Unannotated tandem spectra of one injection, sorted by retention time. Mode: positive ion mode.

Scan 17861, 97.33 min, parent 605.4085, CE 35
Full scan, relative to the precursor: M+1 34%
mz = { 393.2923, 411.3725, 437.3518, 586.5705, 587.5781 };
height = { 1, 100, 1, 5, 3 };

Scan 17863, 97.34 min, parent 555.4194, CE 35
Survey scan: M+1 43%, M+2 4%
mz = { 363.4270, 365.3061, 403.4808, 405.4265, 417.3578, 429.4192, 443.4725, 457.5069, 471.5529, 537.4900 };
height = { 100, 40, 23, 29, 24, 22, 22, 39, 22, 26 };

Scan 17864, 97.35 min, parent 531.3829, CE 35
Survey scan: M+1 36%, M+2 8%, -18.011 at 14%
mz = { 345.3974, 373.3328, 387.3679, 401.3594, 432.3958, 471.5029, 489.4744, 503.6511, 512.4824, 513.4987 };
height = { 8, 10, 10, 7, 7, 100, 88, 6, 6, 16 };

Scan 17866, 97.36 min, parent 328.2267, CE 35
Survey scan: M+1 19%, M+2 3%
mz = { 242.2944, 244.2666, 268.2487, 270.2813, 284.2775, 286.3060, 287.3408, 300.2867, 309.2636, 310.3007 };
height = { 3, 2, 40, 11, 6, 100, 2, 5, 6, 18 };

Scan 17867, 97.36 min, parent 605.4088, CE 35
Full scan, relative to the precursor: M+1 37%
mz = { 410.5002, 411.3525, 586.5453, 587.5053 };
height = { 9, 100, 5, 2 };

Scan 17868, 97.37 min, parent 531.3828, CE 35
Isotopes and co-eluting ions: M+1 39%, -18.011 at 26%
mz = { 387.4528, 391.4662, 432.4805, 461.4869, 471.4748, 489.4634, 501.7292, 502.6079, 512.6168, 513.4636 };
height = { 9, 9, 9, 9, 100, 95, 10, 10, 14, 17 };

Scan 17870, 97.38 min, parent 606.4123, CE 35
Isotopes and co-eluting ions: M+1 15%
mz = { 411.3209, 412.3505, 587.5279 };
height = { 100, 20, 2 };

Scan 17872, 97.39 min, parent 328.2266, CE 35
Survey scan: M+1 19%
mz = { 228.2553, 242.2154, 258.2542, 260.2896, 268.2471, 270.2321, 284.2265, 286.2749, 300.2274, 310.2881 };
height = { 2, 3, 2, 4, 41, 9, 6, 100, 4, 17 };

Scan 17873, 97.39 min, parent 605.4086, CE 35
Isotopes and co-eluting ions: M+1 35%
mz = { 411.2557, 437.4118, 586.5000, 587.5403 };
height = { 100, 1, 3, 3 };

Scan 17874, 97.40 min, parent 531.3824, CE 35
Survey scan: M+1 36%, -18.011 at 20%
mz = { 373.3550, 387.4556, 432.3682, 433.4397, 471.5079, 488.8122, 489.4913, 502.5477, 512.6571, 513.5656 };
height = { 13, 11, 12, 10, 100, 11, 89, 11, 10, 14 };

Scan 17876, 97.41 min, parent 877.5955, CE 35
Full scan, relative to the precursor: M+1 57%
mz = { 565.4287, 697.6843, 715.6970, 733.6640, 757.6147, 775.4266, 816.6673, 817.7163, 835.8222, 859.3063 };
height = { 35, 28, 42, 30, 75, 38, 40, 100, 20, 37 };

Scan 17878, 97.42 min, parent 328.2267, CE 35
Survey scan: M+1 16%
mz = { 242.2519, 260.3068, 268.2505, 270.2411, 271.3164, 284.2276, 286.2812, 300.3177, 309.2482, 310.3047 };
height = { 5, 3, 47, 11, 2, 7, 100, 4, 5, 17 };

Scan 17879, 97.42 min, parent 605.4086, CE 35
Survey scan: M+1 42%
mz = { 393.4584, 410.4988, 411.3596, 586.4974, 587.6400 };
height = { 1, 11, 100, 4, 4 };

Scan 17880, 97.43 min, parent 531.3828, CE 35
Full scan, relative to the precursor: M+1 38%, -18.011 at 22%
mz = { 345.3533, 373.2921, 387.3446, 432.3832, 433.4194, 471.4771, 488.8475, 489.4981, 502.5706, 513.4895 };
height = { 9, 9, 10, 6, 7, 100, 7, 79, 8, 12 };

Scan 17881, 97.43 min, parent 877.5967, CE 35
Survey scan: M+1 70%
mz = { 478.4307, 565.7078, 715.7635, 729.6939, 757.8945, 775.6040, 816.6705, 817.7238, 835.5402, 859.8371 };
height = { 17, 27, 33, 19, 62, 56, 35, 100, 64, 53 };

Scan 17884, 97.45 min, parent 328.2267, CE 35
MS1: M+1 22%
mz = { 242.2360, 260.2398, 268.2675, 270.2541, 284.2376, 285.2627, 286.2841, 300.1542, 309.3217, 310.3097 };
height = { 3, 3, 43, 11, 6, 9, 100, 5, 8, 16 };

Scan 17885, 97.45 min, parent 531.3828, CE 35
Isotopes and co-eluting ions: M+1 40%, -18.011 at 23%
mz = { 345.4263, 373.3997, 387.4739, 433.4716, 471.4720, 488.7610, 489.5159, 502.5717, 512.5920, 513.5869 };
height = { 10, 8, 11, 10, 100, 8, 79, 7, 7, 14 };

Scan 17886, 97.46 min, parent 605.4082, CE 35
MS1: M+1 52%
mz = { 393.3844, 410.4866, 411.3531, 437.3437, 586.6111, 587.5831 };
height = { 1, 13, 100, 2, 5, 5 };

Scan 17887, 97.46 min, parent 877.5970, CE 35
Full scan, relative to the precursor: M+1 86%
mz = { 565.5264, 589.5159, 607.5224, 715.7790, 775.7612, 816.8711, 817.7581, 835.8563, 858.8636, 859.5688 };
height = { 28, 28, 24, 65, 54, 47, 100, 40, 33, 43 };

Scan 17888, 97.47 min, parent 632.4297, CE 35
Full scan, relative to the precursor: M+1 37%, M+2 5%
mz = { 446.4940, 502.5078, 512.5406, 530.5063, 571.6024, 572.5367, 589.5986, 590.5811, 613.5264, 614.6321 };
height = { 20, 17, 30, 16, 25, 100, 14, 10, 38, 24 };

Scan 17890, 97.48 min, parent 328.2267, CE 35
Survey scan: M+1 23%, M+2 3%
mz = { 242.2552, 244.2437, 260.2853, 268.3353, 270.2593, 284.3297, 286.1962, 300.2097, 309.2117, 310.2635 };
height = { 3, 2, 3, 38, 12, 6, 100, 3, 6, 16 };

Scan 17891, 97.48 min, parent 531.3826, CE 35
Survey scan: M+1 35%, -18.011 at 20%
mz = { 343.3011, 363.2383, 373.4578, 387.4398, 471.5197, 473.5035, 488.8493, 502.5300, 512.5969, 513.5267 };
height = { 8, 9, 8, 9, 100, 9, 13, 9, 9, 15 };

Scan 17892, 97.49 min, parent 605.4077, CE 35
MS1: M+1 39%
mz = { 393.4218, 411.3722, 437.4593, 586.5848, 587.5275 };
height = { 1, 100, 3, 5, 5 };

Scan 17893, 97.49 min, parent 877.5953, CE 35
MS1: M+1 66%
mz = { 565.6951, 607.5748, 757.7479, 775.6229, 815.9357, 816.7298, 817.6850, 835.8812, 858.8937, 859.8271 };
height = { 25, 21, 46, 29, 22, 17, 100, 38, 23, 31 };

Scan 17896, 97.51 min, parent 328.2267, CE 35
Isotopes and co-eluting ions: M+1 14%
mz = { 242.1795, 260.2702, 268.2540, 270.2461, 284.2530, 285.3248, 286.3100, 300.3701, 309.3171, 310.2988 };
height = { 4, 3, 42, 12, 5, 9, 100, 4, 8, 18 };

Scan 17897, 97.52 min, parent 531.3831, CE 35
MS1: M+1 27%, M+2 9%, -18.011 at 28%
mz = { 345.3232, 363.4331, 373.4156, 387.4725, 471.4811, 473.4363, 488.7914, 489.4797, 502.5536, 513.5737 };
height = { 10, 10, 12, 11, 100, 11, 12, 85, 11, 18 };

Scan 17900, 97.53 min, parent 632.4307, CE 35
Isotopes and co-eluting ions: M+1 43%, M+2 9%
mz = { 446.4739, 502.6580, 512.6046, 543.3632, 571.4802, 572.5383, 589.7289, 590.6407, 613.5779, 614.5620 };
height = { 20, 11, 34, 13, 16, 100, 11, 10, 41, 35 };

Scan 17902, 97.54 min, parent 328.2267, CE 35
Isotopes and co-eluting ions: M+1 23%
mz = { 242.2342, 260.2668, 268.2685, 270.2622, 271.2963, 284.3213, 286.2175, 300.3161, 309.2139, 310.3185 };
height = { 3, 3, 37, 9, 2, 5, 100, 3, 10, 16 };

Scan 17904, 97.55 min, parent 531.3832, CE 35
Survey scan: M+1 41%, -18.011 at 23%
mz = { 363.3801, 373.3809, 387.4537, 433.4167, 461.5372, 471.4630, 473.4993, 489.5659, 502.5580, 513.5554 };
height = { 11, 18, 9, 10, 9, 98, 24, 100, 10, 21 };

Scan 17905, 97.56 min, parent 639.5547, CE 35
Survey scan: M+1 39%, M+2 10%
mz = { 369.2568, 371.3928, 387.4271, 389.3278, 406.9629, 553.5200, 575.4048, 611.4810, 620.7614, 621.6098 };
height = { 14, 20, 30, 91, 68, 15, 11, 20, 56, 100 };

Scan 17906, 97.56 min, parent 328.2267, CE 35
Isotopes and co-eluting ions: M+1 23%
mz = { 260.2440, 268.2582, 269.3234, 270.2464, 271.2587, 284.3395, 286.3025, 287.2846, 310.3001, 311.2710 };
height = { 4, 40, 12, 12, 5, 6, 100, 29, 15, 7 };

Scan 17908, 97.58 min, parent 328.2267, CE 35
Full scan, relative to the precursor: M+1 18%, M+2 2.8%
mz = { 183.1347, 260.2699, 268.2672, 270.2560, 271.2333, 284.1924, 286.3188, 300.2968, 309.2742, 310.3171 };
height = { 2, 4, 41, 11, 2, 5, 100, 5, 13, 22 };

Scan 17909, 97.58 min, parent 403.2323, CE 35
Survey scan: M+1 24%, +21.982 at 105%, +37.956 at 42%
mz = { 153.0321, 212.9854, 217.0914, 269.0128, 272.9781, 328.3852, 328.9952, 361.0685, 384.4466, 385.3512 };
height = { 3, 3, 3, 5, 16, 14, 100, 17, 3, 6 };

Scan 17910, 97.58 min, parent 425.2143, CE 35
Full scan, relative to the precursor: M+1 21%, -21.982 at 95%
mz = { 207.1874, 281.2553, 309.3004, 327.2274, 365.2736, 369.2778, 379.3428, 383.2834, 406.2847, 407.3267 };
height = { 1, 7, 2, 2, 100, 4, 1, 1, 2, 6 };

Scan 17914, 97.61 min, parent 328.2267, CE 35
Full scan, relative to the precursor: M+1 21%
mz = { 242.1499, 258.3088, 260.1604, 268.2267, 270.2611, 284.2836, 286.2741, 300.2628, 309.2220, 310.2922 };
height = { 4, 3, 3, 42, 13, 6, 100, 4, 14, 22 };

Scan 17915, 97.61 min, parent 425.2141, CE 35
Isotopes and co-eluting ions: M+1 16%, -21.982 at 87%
mz = { 281.2304, 309.3062, 327.3178, 365.2734, 369.2809, 383.4257, 406.4583, 407.4167 };
height = { 7, 2, 2, 100, 4, 1, 2, 5 };

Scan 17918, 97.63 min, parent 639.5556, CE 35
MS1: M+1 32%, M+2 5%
mz = { 369.2934, 371.2237, 387.3806, 389.3273, 406.2756, 407.0005, 603.4546, 611.5786, 620.7590, 621.5876 };
height = { 14, 18, 37, 100, 18, 64, 16, 32, 78, 86 };

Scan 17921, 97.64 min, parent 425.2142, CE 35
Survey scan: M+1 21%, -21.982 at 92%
mz = { 281.2411, 309.2899, 327.1245, 365.2770, 369.2555, 383.2763, 406.3906, 407.4310 };
height = { 8, 2, 1, 100, 3, 2, 2, 4 };

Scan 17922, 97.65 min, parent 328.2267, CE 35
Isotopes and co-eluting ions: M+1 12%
mz = { 242.2335, 249.1898, 260.2122, 268.2558, 270.2437, 284.3045, 286.3023, 300.3743, 309.2755, 310.2954 };
height = { 3, 3, 3, 41, 13, 7, 100, 4, 27, 25 };

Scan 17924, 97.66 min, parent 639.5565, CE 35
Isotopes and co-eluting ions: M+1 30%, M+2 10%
mz = { 371.4110, 387.3210, 389.4572, 406.3592, 407.0634, 411.4078, 412.4761, 611.5989, 620.7461, 621.6297 };
height = { 13, 23, 66, 22, 51, 15, 13, 19, 58, 100 };

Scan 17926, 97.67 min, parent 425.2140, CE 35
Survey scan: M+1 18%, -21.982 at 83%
mz = { 281.1711, 309.2091, 327.2417, 365.2958, 369.2591, 383.3565, 407.3804 };
height = { 8, 2, 1, 100, 4, 1, 4 };

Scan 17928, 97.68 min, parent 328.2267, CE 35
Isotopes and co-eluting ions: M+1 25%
mz = { 242.2147, 249.2087, 260.2930, 268.2988, 270.2463, 284.2274, 286.3054, 300.2851, 309.3104, 310.2643 };
height = { 3, 3, 4, 41, 11, 6, 100, 5, 23, 29 };

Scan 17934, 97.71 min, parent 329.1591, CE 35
mz = { 268.2952, 269.2725, 270.2560, 271.2935, 284.2699, 285.2551, 286.2983, 287.2511, 310.2458, 311.3315 };
height = { 44, 10, 13, 6, 6, 10, 100, 24, 37, 12 };

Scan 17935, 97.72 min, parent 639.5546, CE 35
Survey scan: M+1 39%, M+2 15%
mz = { 311.3319, 371.3931, 387.3432, 389.3883, 406.9371, 411.2570, 412.3996, 593.4282, 620.5728, 621.5687 };
height = { 14, 15, 30, 67, 45, 13, 18, 10, 48, 100 };

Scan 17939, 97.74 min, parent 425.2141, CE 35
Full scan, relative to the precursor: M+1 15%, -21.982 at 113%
mz = { 281.2277, 309.2466, 327.2170, 365.2765, 369.2172, 383.2946, 406.4734, 407.3536 };
height = { 7, 2, 1, 100, 3, 1, 1, 3 };

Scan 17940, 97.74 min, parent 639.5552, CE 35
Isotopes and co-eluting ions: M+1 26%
mz = { 371.4087, 387.2300, 389.3402, 406.4522, 407.1030, 411.5049, 412.4501, 611.6125, 620.5632, 621.5924 };
height = { 11, 18, 63, 14, 40, 23, 15, 14, 65, 100 };

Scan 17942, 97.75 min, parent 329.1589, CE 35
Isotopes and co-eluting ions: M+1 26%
mz = { 268.2294, 269.2420, 270.2458, 272.8475, 284.2102, 285.3279, 286.3242, 287.2587, 310.2655, 311.2637 };
height = { 46, 13, 11, 9, 6, 10, 100, 22, 57, 17 };

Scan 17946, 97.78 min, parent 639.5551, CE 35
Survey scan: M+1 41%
mz = { 371.4064, 387.3105, 389.3666, 407.1689, 411.4611, 412.3356, 579.4660, 611.5668, 620.5753, 621.5300 };
height = { 14, 27, 62, 40, 19, 29, 12, 11, 82, 100 };

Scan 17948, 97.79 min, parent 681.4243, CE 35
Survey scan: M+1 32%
mz = { 301.2524, 473.5712, 485.3617, 491.4016, 581.3129, 621.3437, 635.4178, 645.4224, 662.6430, 663.5209 };
height = { 20, 12, 28, 17, 10, 11, 12, 14, 62, 100 };

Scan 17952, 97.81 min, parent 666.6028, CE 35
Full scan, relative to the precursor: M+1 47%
mz = { 425.4136, 517.0440, 610.6284, 616.6227, 621.9736, 630.1551, 634.4575, 648.0971, 648.7845, 649.6019 };
height = { 19, 19, 31, 19, 26, 21, 33, 62, 100, 30 };

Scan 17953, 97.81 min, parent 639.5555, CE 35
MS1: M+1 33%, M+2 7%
mz = { 371.1252, 387.2562, 389.4034, 406.9247, 411.3662, 412.4287, 579.5239, 611.5551, 620.4741, 621.6057 };
height = { 14, 29, 78, 56, 16, 28, 13, 15, 100, 90 };

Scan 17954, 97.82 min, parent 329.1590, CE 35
mz = { 268.2241, 269.1906, 270.2404, 271.2023, 284.2930, 286.2868, 287.2982, 300.2820, 310.2751, 311.2891 };
height = { 49, 14, 12, 6, 7, 100, 30, 8, 91, 27 };

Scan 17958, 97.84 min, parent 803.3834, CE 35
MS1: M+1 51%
mz = { 271.0942, 313.1836, 379.3260, 383.3844, 653.5384, 669.6175, 671.3321, 743.6199, 784.6577, 785.6436 };
height = { 100, 3, 3, 2, 6, 2, 64, 3, 9, 9 };

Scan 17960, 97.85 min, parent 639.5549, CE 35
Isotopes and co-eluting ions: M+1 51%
mz = { 371.4301, 387.3706, 388.7612, 389.4686, 406.9460, 411.2241, 412.4348, 611.7578, 620.5717, 621.5273 };
height = { 17, 20, 11, 55, 47, 24, 29, 13, 77, 100 };

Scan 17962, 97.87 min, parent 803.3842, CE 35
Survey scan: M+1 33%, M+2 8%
mz = { 271.0750, 379.1517, 403.1501, 511.3596, 653.4249, 671.4352, 717.8036, 758.7330, 784.6889, 785.7061 };
height = { 100, 1, 1, 2, 4, 57, 1, 3, 5, 8 };

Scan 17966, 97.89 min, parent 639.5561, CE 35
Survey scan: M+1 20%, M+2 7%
mz = { 371.3928, 387.1976, 389.4014, 406.3155, 407.1071, 411.3535, 412.3898, 611.6892, 620.4890, 621.5045 };
height = { 15, 23, 60, 12, 29, 18, 31, 12, 58, 100 };

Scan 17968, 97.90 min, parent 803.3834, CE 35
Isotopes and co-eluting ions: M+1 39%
mz = { 271.1367, 313.2867, 379.1834, 383.2809, 403.3372, 653.5270, 671.4216, 767.2054, 785.0067, 785.8503 };
height = { 100, 2, 3, 2, 3, 5, 59, 2, 5, 3 };

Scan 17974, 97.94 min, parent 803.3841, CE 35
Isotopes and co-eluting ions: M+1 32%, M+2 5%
mz = { 271.1107, 313.2440, 653.4438, 671.4013, 697.7444, 742.0988, 745.8513, 767.5563, 784.7189, 785.6867 };
height = { 100, 4, 5, 60, 2, 1, 2, 1, 5, 9 };

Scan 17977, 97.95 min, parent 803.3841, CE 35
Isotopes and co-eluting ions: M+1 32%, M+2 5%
mz = { 271.0771, 272.1237, 329.2574, 383.3676, 653.3960, 671.3992, 672.4860, 785.6828, 786.6524, 787.4929 };
height = { 100, 9, 2, 4, 4, 57, 20, 10, 3, 2 };

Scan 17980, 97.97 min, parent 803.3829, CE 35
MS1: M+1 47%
mz = { 271.1406, 400.9863, 403.2225, 511.3522, 608.5480, 653.3632, 671.4536, 745.4611, 784.7222, 785.7284 };
height = { 100, 2, 3, 2, 2, 5, 57, 2, 7, 11 };

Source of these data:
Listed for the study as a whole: Petroselinum crispum, blank sample
Acquired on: LTQ-FT (Thermo Fisher Scientific)
This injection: treatment: cultivation shelf grown, 15N labeled; tissue: root; cultivar: Paramount
Data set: LC-MS analysis of parsley
